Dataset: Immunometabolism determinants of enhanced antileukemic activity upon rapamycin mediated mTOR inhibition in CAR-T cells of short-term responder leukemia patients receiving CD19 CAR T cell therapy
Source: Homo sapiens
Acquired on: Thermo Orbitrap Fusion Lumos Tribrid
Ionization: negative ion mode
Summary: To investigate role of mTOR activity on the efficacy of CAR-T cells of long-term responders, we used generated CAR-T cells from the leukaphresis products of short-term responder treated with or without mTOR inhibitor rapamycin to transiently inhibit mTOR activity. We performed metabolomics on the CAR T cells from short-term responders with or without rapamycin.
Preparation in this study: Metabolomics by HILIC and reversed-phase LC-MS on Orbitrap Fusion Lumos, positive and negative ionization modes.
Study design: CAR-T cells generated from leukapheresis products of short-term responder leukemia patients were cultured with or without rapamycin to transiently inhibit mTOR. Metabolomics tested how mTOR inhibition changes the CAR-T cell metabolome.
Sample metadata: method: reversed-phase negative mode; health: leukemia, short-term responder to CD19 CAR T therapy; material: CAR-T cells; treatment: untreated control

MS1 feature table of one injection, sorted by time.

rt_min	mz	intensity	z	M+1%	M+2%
12.08	367.1749	6.9e4	-	-	-
12.09	339.1999	7.1e4	-	-	-
12.10	253.1080	1.2e5	-	-	-
12.10	303.1814	1.1e5	-	-	-
12.10	328.9039	6.9e4	-	-	-
12.12	152.9969	4.3e5	-	-	-
12.12	159.1027	2.9e5	-	-	-
12.12	417.2132	1.9e5	-	-	-
12.13	255.0261	4.2e5	-	-	-
12.13	581.0266	7.6e4	-	-	-
12.13	199.0188	6.7e4	-	-	-
12.14	323.1502	1.8e5	-	-	-
12.14	343.1762	8.7e4	-	-	-
12.14	511.0230	8.4e4	-	-	-
12.14	415.2341	7.2e4	-	-	-
12.15	164.9969	3.2e5	-	-	-
12.15	257.1758	2.2e5	-	-	-
12.15	345.2286	1.2e5	-	-	-
12.15	183.0072	8.2e4	-	-	-
12.16	185.1183	2.0e5	-	-	-
12.16	371.2074	8.7e4	-	-	-
12.16	385.1869	8.1e4	-	-	-
12.17	151.0401	2.7e5	-	-	-
12.17	217.1265	2.1e5	-	-	-
12.17	357.0615	1.4e5	-	-	-
12.17	477.2340	8.8e4	-	-	-
12.18	271.1550	3.7e5	-	-	-
12.18	273.1706	2.4e5	-	-	-
12.18	224.9793	2.1e5	-	-	-
12.18	235.0198	1.8e5	-	-	-
12.18	132.9909	1.7e5	-	-	-
12.18	321.1345	1.5e5	-	-	-
12.18	285.0365	1.0e5	-	-	-
12.18	468.9936	9.1e4	-	-	-
12.18	477.0009	9.0e4	-	-	-
12.18	307.1561	8.7e4	-	-	-
12.19	250.9948	6.3e5	-	-	-
12.19	331.1763	1.3e5	-	-	-
12.19	152.0353	1.0e5	-	-	-
12.20	223.0975	1.6e5	-	-	-
12.21	289.0107	6.0e5	-	-	-
12.21	310.1638	4.2e5	-	-	-
12.21	128.9967	2.2e5	-	-	-
12.21	247.0198	2.0e5	-	-	-
12.21	264.1580	1.7e5	-	-	-
12.21	129.9364	1.4e5	-	-	-
12.21	239.1289	1.1e5	-	-	-
12.21	325.2022	8.0e4	-	-	-
12.21	138.0197	7.9e4	-	-	-
12.21	283.0207	3.5e5	-	-	-
12.21	345.0375	1.6e5	-	-	-
12.21	527.0353	8.9e4	-	-	-
12.21	517.0132	8.7e4	-	-	-
12.21	370.9782	7.4e4	-	-	-
12.22	225.0158	1.9e5	-	-	-
12.22	269.0417	1.7e5	-	-	-
12.22	251.0145	1.7e5	-	-	-
12.22	293.1392	1.1e5	-	-	-
12.22	339.1450	1.0e5	-	-	-
12.22	306.9830	8.6e4	-	-	-
12.23	205.0093	5.8e5	-	-	-
12.23	329.2335	2.0e5	-	-	-
12.23	210.9826	1.4e5	-	-	-
12.23	269.0818	1.2e5	-	-	-
12.23	533.0263	1.0e5	-	-	-
12.23	519.0280	9.7e4	-	-	-
12.23	415.0417	9.7e4	-	-	-
12.23	295.1550	8.9e4	-	-	-
12.25	303.0272	3.6e5	-	-	-
12.25	463.0039	1.1e5	-	-	-
12.25	519.0104	8.2e4	-	-	-
12.26	225.1497	3.9e5	-	-	-
12.26	137.0020	1.3e5	-	-	-
12.27	209.0818	4.5e5	-	-	-
12.27	357.1918	1.5e5	-	-	-
12.27	303.2177	1.1e5	-	-	-
12.27	563.0354	8.2e4	-	-	-
12.27	229.8743	8.1e4	-	-	-
12.28	463.2186	1.5e5	-	-	-
12.29	193.0999	1.9e5	-	-	-
12.29	529.0135	9.6e4	-	-	-
12.30	173.1183	2.9e5	-	-	-
12.30	145.0082	2.2e5	-	-	-
12.30	341.1969	1.8e5	-	-	-
12.30	195.0072	1.8e5	-	-	-
12.30	211.0975	1.4e5	-	-	-
12.30	118.9268	1.4e5	-	-	-
12.30	213.1132	8.5e4	-	-	-
12.30	301.0295	7.9e4	-	-	-
12.31	274.0200	9.2e4	-	-	-
12.33	447.2237	1.8e5	-	-	-
12.33	231.0251	1.2e5	-	-	-
12.33	309.0369	8.7e4	-	-	-
12.34	209.0037	4.8e5	-	-	-
12.35	190.9936	3.6e5	-	-	-
12.35	294.9829	1.9e5	-	-	-
12.35	461.2395	1.2e5	-	-	-
12.35	533.0062	9.6e4	-	-	-
12.35	328.9866	9.0e4	-	-	-
12.35	300.1900	8.5e4	-	-	-
12.36	181.0871	1.4e5	-	-	-
12.36	147.0063	9.3e4	-	-	-
12.36	393.0383	8.1e4	-	-	-
12.37	244.9854	6.0e5	-	-	-
12.37	431.2288	3.0e5	-	-	-
12.37	419.1925	1.2e5	-	-	-
12.37	387.2023	9.9e4	-	-	-
12.37	449.2394	9.4e4	-	-	-
12.37	184.9159	8.2e4	-	-	-
12.38	185.0031	3.1e5	-	-	-
12.38	394.1570	1.9e5	-	-	-
12.38	201.0146	1.1e5	-	-	-
12.38	361.0311	9.9e4	-	-	-
12.38	489.0003	9.8e4	-	-	-
12.39	373.1866	1.6e5	-	-	-
12.40	231.1421	1.8e5	-	-	-
12.40	179.0714	1.4e5	-	-	-
12.40	315.1450	9.6e4	-	-	-
12.40	311.1865	9.6e4	-	-	-
12.41	168.9895	1.6e5	-	-	-
12.41	521.2599	1.3e5	-	-	-
12.42	174.9988	4.6e5	-	-	-
12.42	551.0163	1.2e5	-	-	-
12.42	567.0098	1.0e5	-	-	-
12.42	519.0281	1.0e5	-	-	-
12.42	525.0006	9.6e4	-	-	-
12.42	599.0171	8.7e4	-	-	-
12.42	253.0104	3.9e5	-	-	-
12.42	343.2126	1.5e5	-	-	-
12.42	581.0261	1.3e5	-	-	-
12.42	326.1877	1.1e5	-	-	-
12.42	224.9792	9.8e4	-	-	-
12.42	245.0221	9.7e4	-	-	-
12.42	490.9962	9.4e4	-	-	-
12.42	541.0137	9.2e4	-	-	-
12.42	411.0469	8.5e4	-	-	-
12.44	287.0323	4.9e5	-	-	-
12.44	248.9983	4.5e5	-	-	-
12.44	254.1761	4.2e5	-	-	-
12.44	266.9895	3.8e5	-	-	-
12.44	241.1446	2.8e5	-	-	-
12.44	251.1267	2.5e5	-	-	-
12.44	415.2339	1.4e5	-	-	-
12.44	316.9480	1.2e5	-	-	-
12.44	371.2063	1.2e5	-	-	-
12.44	194.9243	1.0e5	-	-	-
12.44	561.0198	9.4e4	-	-	-
12.44	565.0323	9.2e4	-	-	-
12.45	166.0510	1.6e5	-	-	-
12.45	317.1970	1.1e5	-	-	-
12.45	267.0259	1.8e5	-	-	-
12.45	269.1756	1.2e5	-	-	-
12.45	349.0492	1.0e5	-	-	-
12.45	295.1549	9.1e4	-	-	-
12.46	154.9926	3.4e5	-	-	-
12.46	233.0042	3.2e5	-	-	-
12.46	208.0615	2.4e5	-	-	-
12.46	505.2652	1.8e5	-	-	-
12.46	297.0367	1.5e5	-	-	-
12.46	422.9909	1.1e5	-	-	-
12.46	373.0322	1.1e5	-	-	-
12.46	327.1810	1.0e5	-	-	-
12.47	198.9824	2.5e5	-	-	-
12.47	211.0975	2.3e5	-	-	-
12.47	251.0313	1.4e5	-	-	-
12.47	393.1531	1.4e5	-	-	-
12.47	557.0066	1.3e5	-	-	-
12.47	195.0072	1.2e5	-	-	-
12.48	477.2338	1.0e5	-	-	-
12.48	252.9741	9.9e4	-	-	-
12.49	327.2177	4.9e5	-	-	-
12.49	171.0073	1.5e5	-	-	-
12.49	279.1265	1.1e5	-	-	-
12.49	243.1237	1.1e5	-	-	-
12.49	475.0419	1.0e5	-	-	-
12.50	179.0126	2.0e5	-	-	-
12.50	377.0438	1.6e5	-	-	-
12.50	274.9761	1.5e5	-	-	-
12.50	237.1131	1.4e5	-	-	-
12.50	137.0020	9.5e4	-	-	-
12.50	531.0293	9.2e4	-	-	-
12.51	533.0058	1.1e5	-	-	-
12.52	271.1913	2.7e5	-	-	-
12.52	553.0326	1.4e5	-	-	-
12.52	533.0260	1.1e5	-	-	-
12.53	301.0113	6.3e5	-	-	-
12.53	255.0063	6.2e5	-	-	-
12.53	194.9882	4.4e5	-	-	-
12.53	285.1706	1.9e5	-	-	-
12.53	287.1863	1.2e5	-	-	-
12.53	456.9939	1.2e5	-	-	-
12.53	243.0251	9.4e4	-	-	-
12.54	309.1716	1.3e5	-	-	-
12.54	555.0087	1.1e5	-	-	-
12.55	301.0481	2.4e5	-	-	-
12.55	257.0225	1.6e5	-	-	-
12.55	458.9902	1.0e5	-	-	-
12.56	225.8973	9.5e4	-	-	-
12.57	359.1710	2.1e5	-	-	-
12.57	446.9904	1.0e5	-	-	-
